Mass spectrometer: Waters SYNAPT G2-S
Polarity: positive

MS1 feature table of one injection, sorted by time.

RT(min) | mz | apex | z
0.99 | 284.075 | 1.2e3 | -
0.99 | 173.962 | 1.0e3 | -
0.99 | 245.150 | 1.0e3 | -
0.99 | 188.129 | 9.7e2 | -
0.99 | 273.056 | 6.4e2 | -
0.99 | 170.118 | 5.3e2 | -
1.05 | 180.052 | 4.1e3 | -
1.05 | 123.045 | 3.9e3 | -
1.05 | 215.140 | 3.8e3 | -
1.05 | 240.096 | 3.6e3 | -
1.05 | 119.050 | 3.6e3 | -
1.05 | 149.023 | 3.2e3 | -
1.05 | 291.163 | 3.0e3 | -
1.05 | 185.104 | 2.8e3 | -
1.05 | 212.053 | 2.6e3 | -
1.05 | 150.056 | 2.5e3 | -
1.05 | 147.045 | 2.4e3 | -
1.05 | 128.071 | 2.3e3 | -
1.05 | 227.139 | 1.8e3 | -
1.05 | 240.084 | 1.8e3 | -
1.05 | 154.062 | 1.6e3 | -
1.05 | 122.027 | 1.6e3 | -
1.05 | 124.992 | 1.3e3 | -
1.05 | 229.033 | 1.3e3 | -
1.05 | 200.129 | 1.2e3 | -
1.05 | 159.077 | 1.0e3 | -
1.05 | 366.042 | 8.1e2 | -
1.05 | 347.035 | 7.4e2 | -
1.05 | 176.043 | 7.0e2 | -
1.05 | 308.082 | 6.6e2 | -
1.05 | 242.102 | 5.5e2 | -
1.05 | 345.081 | 4.9e2 | -
1.05 | 336.122 | 4.6e2 | -
1.05 | 131.952 | 4.6e2 | -
1.10 | 407.115 | 4.0e3 | -
1.10 | 303.071 | 3.9e3 | -
1.10 | 306.002 | 3.9e3 | -
1.10 | 194.081 | 3.6e3 | -
1.10 | 204.065 | 3.5e3 | -
1.10 | 383.094 | 3.3e3 | -
1.10 | 269.111 | 3.2e3 | -
1.10 | 230.102 | 3.1e3 | -
1.10 | 384.187 | 3.1e3 | -
1.10 | 222.074 | 2.8e3 | -
1.10 | 198.074 | 2.7e3 | -
1.10 | 172.097 | 2.2e3 | -
1.10 | 184.097 | 2.1e3 | -
1.10 | 123.056 | 1.6e3 | -
1.10 | 269.161 | 1.5e3 | -
1.10 | 235.080 | 1.4e3 | -
1.10 | 275.124 | 1.2e3 | -
1.10 | 308.087 | 1.1e3 | -
1.10 | 322.039 | 1.1e3 | -
1.10 | 177.067 | 1.0e3 | -
1.10 | 276.180 | 9.6e2 | -
1.10 | 242.079 | 7.7e2 | -
1.18 | 121.066 | 3.7e3 | -
1.18 | 273.976 | 3.4e3 | -
1.18 | 169.049 | 2.9e3 | -
1.18 | 224.067 | 2.5e3 | -
1.18 | 274.104 | 2.1e3 | -
1.18 | 313.083 | 1.9e3 | -
1.18 | 167.032 | 1.8e3 | -
1.18 | 258.109 | 1.6e3 | -
1.18 | 442.106 | 1.4e3 | -
1.18 | 274.166 | 1.4e3 | -
1.18 | 366.177 | 1.1e3 | -
1.18 | 125.060 | 8.3e2 | -
1.24 | 123.093 | 3.7e3 | -
1.24 | 199.108 | 3.4e3 | -
1.24 | 341.048 | 3.0e3 | -
1.24 | 185.068 | 2.8e3 | -
1.24 | 164.108 | 2.4e3 | -
1.24 | 182.046 | 2.2e3 | -
1.24 | 211.108 | 1.5e3 | -
1.24 | 143.035 | 1.5e3 | -
1.24 | 339.094 | 1.2e3 | -
1.24 | 263.075 | 1.2e3 | -
1.24 | 213.087 | 1.2e3 | -
1.24 | 163.087 | 1.0e3 | -
1.24 | 401.066 | 1.0e3 | -
1.24 | 395.059 | 9.0e2 | -
1.24 | 375.188 | 7.7e2 | -
1.24 | 177.958 | 5.8e2 | -
1.32 | 253.116 | 3.2e3 | 1
1.32 | 196.097 | 3.0e3 | -
1.32 | 243.041 | 2.6e3 | -
1.32 | 156.139 | 2.5e3 | -
1.32 | 104.071 | 2.2e3 | -
1.32 | 267.078 | 2.2e3 | -
1.32 | 369.079 | 8.1e2 | -
1.32 | 301.076 | 6.1e2 | -
1.38 | 187.058 | 3.5e3 | -
1.38 | 136.932 | 2.6e3 | -
1.38 | 185.092 | 1.6e3 | -
1.38 | 406.097 | 1.1e3 | -
1.38 | 255.046 | 1.0e3 | -
1.38 | 193.931 | 4.6e2 | -
1.46 | 145.050 | 3.4e3 | -
1.46 | 140.082 | 2.3e3 | -
1.46 | 365.045 | 2.0e3 | -
1.46 | 199.058 | 1.7e3 | -
1.46 | 159.065 | 1.4e3 | -
1.46 | 234.085 | 1.3e3 | -
1.46 | 186.056 | 1.0e3 | -
1.46 | 259.076 | 1.0e3 | -
1.46 | 112.956 | 5.7e2 | -
1.46 | 215.972 | 5.1e2 | -
1.46 | 114.973 | 4.4e2 | -
1.52 | 158.060 | 3.8e3 | -
1.52 | 148.040 | 3.2e3 | -
1.52 | 244.061 | 2.2e3 | -
1.52 | 273.094 | 2.1e3 | -
1.52 | 201.075 | 1.8e3 | -
1.52 | 158.082 | 1.6e3 | -
1.52 | 137.988 | 1.6e3 | -
1.52 | 195.913 | 1.4e3 | -
1.52 | 155.003 | 1.2e3 | -
1.52 | 429.096 | 1.2e3 | -
1.52 | 191.941 | 7.0e2 | -
1.52 | 274.093 | 5.2e2 | -
1.58 | 140.071 | 3.3e3 | -
1.58 | 279.094 | 3.0e3 | -
1.58 | 155.082 | 2.8e3 | -
1.58 | 273.060 | 1.7e3 | -
1.58 | 413.266 | 1.2e3 | -
1.58 | 209.042 | 1.1e3 | -
1.58 | 100.958 | 6.1e2 | -
1.66 | 339.067 | 2.8e3 | -
1.66 | 220.999 | 2.2e3 | -
1.66 | 385.116 | 1.9e3 | -
1.71 | 270.095 | 1.3e3 | -
1.71 | 191.083 | 1.1e3 | -
1.80 | 226.070 | 3.6e3 | -
1.80 | 160.076 | 3.6e3 | -
1.80 | 124.076 | 3.3e3 | -
1.80 | 135.043 | 3.0e3 | -
1.80 | 375.224 | 3.0e3 | -
1.80 | 241.069 | 2.9e3 | -
1.80 | 182.118 | 2.6e3 | -
1.80 | 137.072 | 1.8e3 | -
1.86 | 178.087 | 4.1e3 | -
1.86 | 194.118 | 4.0e3 | -
1.86 | 212.091 | 3.7e3 | -
1.86 | 224.092 | 3.5e3 | -
1.86 | 150.056 | 3.2e3 | -
1.86 | 204.102 | 3.2e3 | -
1.86 | 264.087 | 2.8e3 | -
1.86 | 330.166 | 2.6e3 | -
1.86 | 241.119 | 2.0e3 | -
1.86 | 359.040 | 1.9e3 | -
1.86 | 297.094 | 1.7e3 | -
1.86 | 237.087 | 1.7e3 | -
1.94 | 208.133 | 3.7e3 | -
1.94 | 222.113 | 3.6e3 | -
1.94 | 408.128 | 3.4e3 | -
1.94 | 172.097 | 3.4e3 | -
1.94 | 169.050 | 3.3e3 | -
1.94 | 178.123 | 3.0e3 | -
1.94 | 246.075 | 2.8e3 | -
1.94 | 289.125 | 2.4e3 | -
1.94 | 394.111 | 2.0e3 | -
1.94 | 168.102 | 1.8e3 | -
1.94 | 191.081 | 1.6e3 | -
2.00 | 303.199 | 4.0e3 | -
2.00 | 453.099 | 3.4e3 | -
2.00 | 295.078 | 3.4e3 | -
2.00 | 304.120 | 3.4e3 | -
2.00 | 258.077 | 3.4e3 | -
2.00 | 249.122 | 3.2e3 | -
2.00 | 199.096 | 2.9e3 | -
2.00 | 218.081 | 2.8e3 | -
2.00 | 216.102 | 2.8e3 | -
2.00 | 183.065 | 2.6e3 | -
2.00 | 155.071 | 2.5e3 | -
2.00 | 341.122 | 2.4e3 | -
2.00 | 122.061 | 2.3e3 | -
2.00 | 234.076 | 2.3e3 | -
2.00 | 292.119 | 2.2e3 | -
2.00 | 396.130 | 2.0e3 | -
2.00 | 229.067 | 2.0e3 | -
2.00 | 193.098 | 1.8e3 | -
2.00 | 427.121 | 1.7e3 | -
2.00 | 369.118 | 1.7e3 | -
2.00 | 218.117 | 1.6e3 | -
2.06 | 194.082 | 3.8e3 | -
2.06 | 206.081 | 3.7e3 | -
2.06 | 355.099 | 3.0e3 | -
2.06 | 236.129 | 3.0e3 | -
2.06 | 234.112 | 2.9e3 | -
2.06 | 233.129 | 2.6e3 | -
2.06 | 306.136 | 2.5e3 | -
2.06 | 413.105 | 2.3e3 | -
2.06 | 280.117 | 2.2e3 | -
2.06 | 415.120 | 2.1e3 | -
2.14 | 379.137 | 3.6e3 | -
2.14 | 443.151 | 3.6e3 | -
2.14 | 182.080 | 3.5e3 | -
2.14 | 165.091 | 3.3e3 | -
2.14 | 193.049 | 3.2e3 | -
2.14 | 209.080 | 3.2e3 | -
2.14 | 227.089 | 3.1e3 | -
2.14 | 429.172 | 3.0e3 | -
2.14 | 167.107 | 2.9e3 | -
2.14 | 443.189 | 2.8e3 | -
2.14 | 278.101 | 2.6e3 | -
2.14 | 135.081 | 2.6e3 | -
2.14 | 354.084 | 2.5e3 | -
2.14 | 121.065 | 2.5e3 | -
2.14 | 467.189 | 2.4e3 | -
2.14 | 246.112 | 2.2e3 | -
2.14 | 123.081 | 2.1e3 | -
2.20 | 257.100 | 4.1e3 | -
2.20 | 311.147 | 3.7e3 | -
2.20 | 119.086 | 3.6e3 | -
2.20 | 359.131 | 3.5e3 | -
2.20 | 313.125 | 3.1e3 | -
2.20 | 251.090 | 2.9e3 | -
2.20 | 253.106 | 2.8e3 | -
2.20 | 323.108 | 2.8e3 | -
2.20 | 255.103 | 2.6e3 | -
2.20 | 240.087 | 2.5e3 | -
2.20 | 119.050 | 2.4e3 | -
2.20 | 233.080 | 2.3e3 | -
2.28 | 214.087 | 3.1e3 | -
2.28 | 244.097 | 2.9e3 | -
2.34 | 181.098 | 3.5e3 | -
2.34 | 175.112 | 3.2e3 | -
2.34 | 293.100 | 2.1e3 | -
2.43 | 232.096 | 3.9e3 | -
2.43 | 385.111 | 3.4e3 | -
2.43 | 371.130 | 3.0e3 | -
2.43 | 207.138 | 2.7e3 | -
2.43 | 247.095 | 2.6e3 | -
2.43 | 203.070 | 2.3e3 | -
2.43 | 179.107 | 2.1e3 | -
2.43 | 255.120 | 2.0e3 | -
2.43 | 249.074 | 1.9e3 | -
2.49 | 428.194 | 3.6e3 | -
2.49 | 285.114 | 3.1e3 | -
2.49 | 405.080 | 2.9e3 | -
2.49 | 219.064 | 2.7e3 | -
2.49 | 189.128 | 2.6e3 | -
2.49 | 311.183 | 2.2e3 | -
2.49 | 293.137 | 2.1e3 | -
2.49 | 180.139 | 1.8e3 | -
2.49 | 351.144 | 1.7e3 | -
2.49 | 419.094 | 1.7e3 | -
2.49 | 471.181 | 1.3e3 | -
2.49 | 278.141 | 9.0e2 | -
2.54 | 196.095 | 3.7e3 | -
2.54 | 133.102 | 3.6e3 | -
2.54 | 263.089 | 3.4e3 | -
2.54 | 335.074 | 3.4e3 | -
2.54 | 207.027 | 2.9e3 | -
2.54 | 331.134 | 2.5e3 | -
2.54 | 463.121 | 2.3e3 | -
2.54 | 441.138 | 2.2e3 | -
2.54 | 453.136 | 2.1e3 | -
2.54 | 283.152 | 1.8e3 | -
2.54 | 291.122 | 1.7e3 | -
2.54 | 237.111 | 1.7e3 | -
2.54 | 405.171 | 1.6e3 | -
2.63 | 235.096 | 2.7e3 | -
2.63 | 346.132 | 2.5e3 | -
2.63 | 453.174 | 2.5e3 | -
2.63 | 277.106 | 2.3e3 | -
2.63 | 231.102 | 2.2e3 | -
2.63 | 135.044 | 2.0e3 | -
2.63 | 298.073 | 1.7e3 | -
2.63 | 109.102 | 1.7e3 | -
2.63 | 300.127 | 1.3e3 | -
2.63 | 323.148 | 9.5e2 | -
2.69 | 355.173 | 3.4e3 | -
2.69 | 465.136 | 2.5e3 | -
2.69 | 405.116 | 2.1e3 | -
2.69 | 451.157 | 1.9e3 | -
2.69 | 201.956 | 1.4e3 | -
2.77 | 365.121 | 3.9e3 | -
2.77 | 447.126 | 2.3e3 | -
2.77 | 263.128 | 1.8e3 | -
2.77 | 137.097 | 1.7e3 | -
2.83 | 209.154 | 3.5e3 | -
2.83 | 109.065 | 3.5e3 | -
2.83 | 191.143 | 2.0e3 | -
2.83 | 151.113 | 1.6e3 | -
2.83 | 153.056 | 1.2e3 | -
2.83 | 337.163 | 1.1e3 | -
2.91 | 175.149 | 2.4e3 | -
2.91 | 175.076 | 1.5e3 | -
2.97 | 307.115 | 3.9e3 | -
2.97 | 111.081 | 3.2e3 | -
2.97 | 388.232 | 3.0e3 | -
2.97 | 299.092 | 2.3e3 | -
2.97 | 370.129 | 1.7e3 | -
2.97 | 238.107 | 1.4e3 | -
2.97 | 201.164 | 1.3e3 | -
2.97 | 307.152 | 1.2e3 | -
3.03 | 197.081 | 4.0e3 | -
3.03 | 396.168 | 3.8e3 | -
3.03 | 461.105 | 2.7e3 | -
3.03 | 230.080 | 2.7e3 | -
3.03 | 302.142 | 2.3e3 | -
3.03 | 275.129 | 2.0e3 | -
3.03 | 173.133 | 1.8e3 | -
3.03 | 352.119 | 1.6e3 | -
3.03 | 408.136 | 1.1e3 | -
3.03 | 217.123 | 1.1e3 | -
3.03 | 131.050 | 8.7e2 | -
3.03 | 187.076 | 7.2e2 | -
3.03 | 182.058 | 6.2e2 | -
3.11 | 286.108 | 3.4e3 | -
3.11 | 209.116 | 3.1e3 | -
3.11 | 323.158 | 2.7e3 | -
3.11 | 229.121 | 2.5e3 | -
3.11 | 269.150 | 2.3e3 | -
3.11 | 201.125 | 1.7e3 | -
3.11 | 348.145 | 1.3e3 | -
3.11 | 297.167 | 1.1e3 | -
3.11 | 251.164 | 1.1e3 | -
3.11 | 265.142 | 1.0e3 | -
3.11 | 189.056 | 9.2e2 | -
3.17 | 217.085 | 3.9e3 | -
3.17 | 374.255 | 3.7e3 | -
3.17 | 141.071 | 3.1e3 | -
3.17 | 341.177 | 2.8e3 | -
3.17 | 128.063 | 2.6e3 | -
3.17 | 260.091 | 2.6e3 | -
3.17 | 394.117 | 2.4e3 | -
3.17 | 195.101 | 2.3e3 | -
3.17 | 353.120 | 2.2e3 | -
3.17 | 253.142 | 2.0e3 | -
3.17 | 467.150 | 1.2e3 | -
3.25 | 449.178 | 3.5e3 | -
3.25 | 235.058 | 2.3e3 | -
3.25 | 287.127 | 1.9e3 | -
3.25 | 465.171 | 1.5e3 | -
3.25 | 219.138 | 9.4e2 | -
3.25 | 296.155 | 6.8e2 | -
3.31 | 287.146 | 3.1e3 | -
3.31 | 221.117 | 1.6e3 | -
3.31 | 454.211 | 1.4e3 | -
3.31 | 243.062 | 1.2e3 | -
3.31 | 273.167 | 1.2e3 | -
3.31 | 136.932 | 1.1e3 | -
3.31 | 221.154 | 7.1e2 | -
3.39 | 225.123 | 2.8e3 | -
3.39 | 429.117 | 1.5e3 | -
3.39 | 233.154 | 1.3e3 | -
3.39 | 293.172 | 1.2e3 | -
3.39 | 250.900 | 5.0e2 | -
3.44 | 455.225 | 3.7e3 | -
3.44 | 429.186 | 2.6e3 | -
3.44 | 288.126 | 2.0e3 | -
3.44 | 225.043 | 1.9e3 | -
3.44 | 229.141 | 1.4e3 | -
3.44 | 189.023 | 1.1e3 | -
3.44 | 232.097 | 1.1e3 | -
3.44 | 131.951 | 5.5e2 | -
3.50 | 330.136 | 2.9e3 | -
3.50 | 181.087 | 2.8e3 | -
3.50 | 407.095 | 2.5e3 | -
3.50 | 371.167 | 1.6e3 | -
3.50 | 348.159 | 1.2e3 | -
3.50 | 257.080 | 1.0e3 | -
3.50 | 195.138 | 5.7e2 | -
3.58 | 130.051 | 3.9e3 | -
3.58 | 473.198 | 3.4e3 | -
3.58 | 309.167 | 2.5e3 | -
3.58 | 289.073 | 1.3e3 | -
3.64 | 401.142 | 1.8e3 | -
3.64 | 341.160 | 1.6e3 | -
3.64 | 271.095 | 7.2e2 | -
3.64 | 110.977 | 7.2e2 | -
3.72 | 172.977 | 4.1e3 | -
3.72 | 349.073 | 4.0e3 | -
3.72 | 263.106 | 4.0e3 | -
3.72 | 319.062 | 3.9e3 | -
3.72 | 141.019 | 3.8e3 | -
3.72 | 307.116 | 3.7e3 | -
3.72 | 143.086 | 3.0e3 | -
3.72 | 497.126 | 3.0e3 | -
3.72 | 303.090 | 2.9e3 | -
3.72 | 419.102 | 2.9e3 | -
3.72 | 141.071 | 2.8e3 | -
3.72 | 376.024 | 2.6e3 | -
3.72 | 477.137 | 2.5e3 | -
3.72 | 145.065 | 2.3e3 | -
3.72 | 146.060 | 2.2e3 | -
3.72 | 261.078 | 2.1e3 | -
3.72 | 173.079 | 2.1e3 | -
3.72 | 455.086 | 2.0e3 | -
3.72 | 165.071 | 1.7e3 | -
3.72 | 231.101 | 1.6e3 | -
3.72 | 279.122 | 1.5e3 | -
3.72 | 167.975 | 1.5e3 | -
3.72 | 126.948 | 1.4e3 | -
3.72 | 267.157 | 7.5e2 | -
3.78 | 137.061 | 3.9e3 | -
3.78 | 275.127 | 3.8e3 | -
